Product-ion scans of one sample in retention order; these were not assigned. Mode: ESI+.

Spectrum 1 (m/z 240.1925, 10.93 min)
[240.1960; 100 / 109.0749; 11 / 199.2353; 8 / 157.1033; 7 / 181.1571; 7 / 195.1285; 7 / 170.9632; 6 / 185.1004; 6 / 83.0849; 6 / 199.1423; 5 / 103.0011; 5 / 198.2200; 5]

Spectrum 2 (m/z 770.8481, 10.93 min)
[226.9518; 100 / 498.8982; 29 / 769.1880; 25 / 158.9661; 23 / 726.1629; 22 / 430.9177; 21 / 744.4867; 20 / 768.8558; 20 / 725.8337; 18 / 362.9295; 16 / 745.1671; 13 / 566.8920; 13 / 744.8488; 12 / 634.8725; 11 / 725.4939; 9 / 768.4930; 8 / 726.8383; 8 / 767.5251; 7]

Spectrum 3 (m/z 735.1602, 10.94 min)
[226.9531; 100 / 430.9157; 61 / 735.1694; 61 / 733.6073; 42 / 362.9224; 39 / 733.4946; 34 / 689.4439; 31 / 421.2354; 21 / 337.2303; 19 / 158.9651; 15 / 525.3741; 14 / 90.9739; 14 / 731.5986; 12 / 733.5535; 12 / 498.8900; 12 / 315.2079; 11 / 732.0289; 11 / 698.4299; 11]

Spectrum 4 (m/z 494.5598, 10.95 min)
[494.5666; 100 / 226.9508; 11 / 158.9644; 6 / 90.9779; 4 / 362.9305; 3 / 492.5569; 2 / 163.0043; 1 / 426.9377; 1 / 294.9458; 1 / 132.9883; 1 / 492.3060; 1 / 242.2642; 1 / 298.3443; 1 / 135.0021; 1 / 321.1266; 1 / 243.2137; 1 / 429.0672; 1 / 85.1033; 1]

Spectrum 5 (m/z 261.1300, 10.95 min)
[261.1298; 100 / 90.9774; 3 / 217.7739; 2 / 174.0626; 2 / 245.1559; 1 / 161.0940; 1 / 214.0217; 1 / 181.0058; 1 / 147.0815; 1 / 217.1421; 1 / 107.9668; 1 / 206.1135; 1 / 126.9357; 1 / 149.0706; 1]

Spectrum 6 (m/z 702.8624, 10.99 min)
[226.9510; 100 / 430.9124; 70 / 158.9644; 29 / 362.9272; 16 / 498.9017; 14 / 566.8889; 14 / 90.9773; 13 / 699.4692; 10 / 294.9377; 7 / 698.9670; 6 / 365.1299; 6 / 498.8266; 4]

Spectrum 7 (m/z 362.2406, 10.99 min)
[362.2415; 100 / 158.9639; 67 / 90.9773; 61 / 226.9509; 46 / 227.9623; 5 / 360.3561; 4]

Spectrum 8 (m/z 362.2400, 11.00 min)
[362.2401; 100 / 226.9487; 36 / 158.9627; 33 / 90.9760; 23 / 360.3601; 3 / 268.3072; 2 / 301.1371; 2]

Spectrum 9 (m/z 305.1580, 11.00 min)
[305.1572; 100 / 91.0526; 4 / 212.2401; 3 / 303.0749; 2 / 90.9806; 2 / 129.9874; 2 / 213.2391; 2 / 246.0864; 2 / 107.9691; 1 / 170.9698; 1 / 221.9977; 1 / 303.1459; 1 / 260.1757; 1]

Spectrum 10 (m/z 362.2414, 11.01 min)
[362.2402; 100 / 90.9772; 25 / 226.9511; 24 / 158.9619; 18 / 302.3383; 1]

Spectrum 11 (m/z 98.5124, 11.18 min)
[87.0052; 100 / 96.0098; 88 / 90.9473; 16 / 97.0091; 15 / 88.0046; 7]

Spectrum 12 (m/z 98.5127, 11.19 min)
[87.0046; 100 / 96.0092; 92 / 97.0097; 26 / 88.0059; 11 / 90.9483; 8 / 77.9993; 6 / 96.0836; 6 / 89.0049; 4]

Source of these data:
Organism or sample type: Homo sapiens
Acquired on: maXis
Run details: material: feces
Dataset: Danone fermentation study
Repository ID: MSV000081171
